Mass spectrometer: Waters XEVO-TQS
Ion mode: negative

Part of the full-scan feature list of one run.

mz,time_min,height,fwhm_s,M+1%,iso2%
477.635,0.22,2.2e6,16,-,-
248.908,0.26,2.2e6,37,-,-
159.088,0.40,4.0e6,45,-,-
156.975,0.44,2.0e6,18,-,-
146.859,0.48,2.9e6,11,-,-
146.923,0.48,2.5e6,13,-,-
134.759,0.48,2.5e6,24,-,-
146.603,0.48,1.9e6,16,-,-
266.705,0.48,1.9e6,40,-,-
267.154,0.48,1.7e6,42,-,-
171.892,0.53,1.2e7,42,-,-
171.828,0.53,9.6e6,45,-,-
171.764,0.53,9.4e6,61,-,-
172.212,0.53,9.3e6,16,-,-
171.956,0.53,8.0e6,69,-,-
171.572,0.53,7.8e6,45,-,-
171.508,0.53,6.1e6,40,-,-
158.960,0.53,3.4e6,29,-,-
451.518,0.53,3.3e6,26,-,-
171.380,0.53,3.2e6,53,-,-
451.582,0.53,2.5e6,103,-,-
173.172,0.53,2.4e6,45,-,-
156.847,0.53,2.0e6,11,-,-
172.020,0.57,9.2e6,47,-,-
171.636,0.57,8.4e6,47,-,-
159.024,0.57,4.5e6,21,-,-
158.832,0.57,3.7e6,45,-,-
172.468,0.57,2.4e6,82,-,-
265.297,0.62,9.7e6,16,-,-
265.169,0.62,9.0e6,16,-,-
171.700,0.62,8.7e6,53,-,-
265.233,0.62,8.6e6,11,-,-
265.041,0.62,8.6e6,8,-,-
172.148,0.62,8.5e6,40,-,-
264.849,0.62,7.7e6,21,-,-
264.913,0.62,7.3e6,16,-,-
265.105,0.62,6.9e6,13,-,-
264.721,0.62,6.9e6,18,-,-
264.977,0.62,6.7e6,13,-,-
265.361,0.62,6.5e6,21,-,-
264.785,0.62,6.3e6,11,-,-
264.657,0.62,6.3e6,18,-,-
171.444,0.62,5.7e6,45,-,-
353.256,0.62,2.9e6,21,-,-
292.889,0.62,2.2e6,21,-,-
158.511,0.62,2.1e6,42,-,-
478.787,0.62,1.9e6,97,-,-
158.383,0.62,1.8e6,18,-,-
283.094,0.66,4.3e7,11,-,-
282.902,0.66,3.4e7,11,-,-
283.222,0.66,3.4e7,11,-,-
282.838,0.66,3.4e7,11,-,-
283.158,0.66,3.4e7,11,-,-
283.030,0.66,3.4e7,11,-,-
283.350,0.66,3.4e7,11,-,-
282.966,0.66,3.4e7,11,-,-
283.286,0.66,3.3e7,11,-,-
283.414,0.66,2.9e7,11,-,-
282.774,0.66,2.8e7,11,-,-
282.710,0.66,2.4e7,11,-,-
283.478,0.66,2.2e7,11,-,-
283.542,0.66,2.1e7,11,-,-
282.646,0.66,1.6e7,11,-,-
283.606,0.66,1.5e7,11,-,-
283.734,0.66,9.9e6,18,-,-
283.990,0.66,9.1e6,11,-,-
283.670,0.66,8.3e6,13,-,-
172.084,0.66,7.8e6,53,-,-
284.182,0.66,7.8e6,13,-,-
284.374,0.66,6.9e6,13,-,-
254.606,0.66,6.9e6,18,-,-
283.798,0.66,6.7e6,18,-,-
283.926,0.66,6.6e6,21,-,-
284.054,0.66,6.6e6,16,-,-
284.118,0.66,6.4e6,16,-,-
283.862,0.66,6.1e6,21,-,-
284.246,0.66,6.0e6,13,-,-
284.310,0.66,5.9e6,16,-,-
284.438,0.66,5.1e6,13,-,-
284.502,0.66,4.5e6,13,-,-
280.917,0.66,3.7e6,16,-,-
137.960,0.66,3.2e6,24,-,-
134.695,0.66,2.6e6,26,-,-
134.567,0.66,2.4e6,45,-,-
134.951,0.66,2.1e6,18,-,-
134.503,0.66,2.0e6,26,-,-
311.133,0.66,1.9e6,13,-,-
254.926,0.70,2.6e7,11,-,-
254.798,0.70,2.1e7,13,-,-
254.670,0.70,1.3e7,11,-,-
256.206,0.70,5.7e6,29,-,-
256.142,0.70,4.9e6,11,-,-
255.822,0.70,4.8e6,13,-,-
256.078,0.70,4.5e6,13,-,-
255.886,0.70,3.5e6,26,-,-
62.283,0.70,3.3e6,21,-,-
478.851,0.70,3.1e6,26,-,-
256.462,0.70,2.9e6,29,-,-
254.542,0.70,2.7e6,26,-,-
478.979,0.70,2.2e6,29,-,-
117.217,0.70,2.1e6,69,-,-
158.447,0.70,2.0e6,40,-,-
135.079,0.75,2.7e6,26,-,-
269.202,0.75,1.8e6,42,-,-
89.174,0.79,2.7e6,37,-,-
135.015,0.79,2.2e6,45,-,-
134.823,0.79,1.9e6,47,-,-
267.218,0.79,1.9e6,21,-,-
93.272,0.79,1.9e6,58,-,-
121.058,0.84,2.1e6,97,-,-
478.915,0.84,1.9e6,16,-,-
123.683,0.84,1.8e6,34,-,-
93.208,0.84,1.8e6,100,-,-
268.754,0.88,2.5e6,16,-,-
499.079,0.88,2.3e6,148,-,-
171.060,0.88,2.2e6,13,-,-
168.755,0.88,1.7e6,21,-,-
136.744,0.92,2.2e6,24,-,-
125.796,0.92,1.9e6,16,-,-
170.548,0.92,1.8e6,42,-,-
269.074,0.92,1.8e6,24,-,-
172.276,0.97,3.9e6,53,-,-
136.808,0.97,2.6e6,76,-,-
92.952,0.97,2.2e6,161,-,-
125.860,1.01,3.2e6,21,-,-
134.887,1.01,3.0e6,47,-,-
479.171,1.01,1.9e6,63,-,-
159.216,1.05,2.3e6,50,-,-
170.932,1.05,2.0e6,55,-,-
479.235,1.05,1.7e6,37,-,-
62.091,1.10,6.1e6,250,-,-
123.875,1.10,2.2e6,71,-,-
479.043,1.10,2.1e6,47,-,-
147.115,1.10,1.9e6,47,-,-
266.641,1.10,1.8e6,50,-,-
123.619,1.10,1.7e6,21,-,-
61.899,1.14,7.4e6,132,-,-
156.847,1.14,1.9e6,79,-,-
124.131,1.14,1.9e6,34,-,-
62.219,1.19,5.3e6,161,-,-
137.192,1.19,2.2e6,63,-,-
268.946,1.19,2.1e6,76,-,-
92.695,1.19,1.9e6,113,-,-
264.721,1.19,1.8e6,21,-,-
123.811,1.19,1.8e6,79,-,-
120.994,1.19,1.7e6,21,-,-
147.051,1.23,3.1e6,18,-,-
240.906,1.23,2.2e6,26,-,-
283.990,1.23,1.8e6,53,-,-
172.404,1.27,2.4e6,82,-,-
114.464,1.27,1.8e6,34,-,-
61.643,1.32,6.2e6,148,-,-
169.011,1.36,2.1e6,50,-,-
61.963,1.41,7.0e6,108,-,-
256.526,1.41,2.6e6,21,-,-
284.118,1.41,2.2e6,16,-,-
325.025,1.41,2.2e6,21,-,-
151.853,1.41,2.2e6,119,-,-
267.282,1.41,2.0e6,42,-,-
499.143,1.41,1.9e6,121,-,-
61.771,1.45,5.7e6,116,-,-
88.854,1.45,2.6e6,29,-,-
62.155,1.49,7.7e6,150,-,-
123.939,1.49,2.2e6,37,-,-
157.231,1.54,2.0e6,26,-,-
171.124,1.54,1.7e6,74,-,-
268.690,1.58,2.5e6,16,-,-
151.981,1.58,1.9e6,29,-,-
168.563,1.58,1.9e6,66,-,-
265.297,1.67,2.3e6,29,-,-
171.060,1.67,1.8e6,24,-,-
284.118,1.71,2.6e6,11,-,-
125.796,1.71,2.1e6,16,-,-
269.010,1.71,2.0e6,58,-,-
146.603,1.71,1.9e6,69,-,-
136.680,1.71,1.7e6,55,-,-
498.311,1.76,2.3e6,82,-,-
137.832,1.76,1.8e6,24,-,-
88.662,1.80,2.3e6,16,-,-
498.439,1.80,2.3e6,63,-,-
267.154,1.80,2.2e6,87,-,-
266.705,1.80,2.0e6,55,-,-
499.015,1.85,2.1e6,18,-,-
164.465,1.85,1.7e6,34,-,-
152.173,1.85,1.7e6,26,-,-
124.131,1.89,2.4e6,18,-,-
168.947,1.89,2.4e6,32,-,-
61.515,1.93,4.2e6,84,-,-
146.795,1.93,2.8e6,16,-,-
147.179,1.93,2.7e6,42,-,-
147.244,1.93,2.3e6,26,-,-
120.930,1.93,1.8e6,47,-,-
135.591,1.98,1.9e6,32,-,-
264.849,1.98,1.8e6,18,-,-
267.089,2.02,1.9e6,103,-,-
284.310,2.02,1.8e6,45,-,-
135.911,2.06,2.5e6,29,-,-
115.232,2.06,2.2e6,29,-,-
479.363,2.06,2.2e6,74,-,-
172.340,2.11,2.2e6,32,-,-
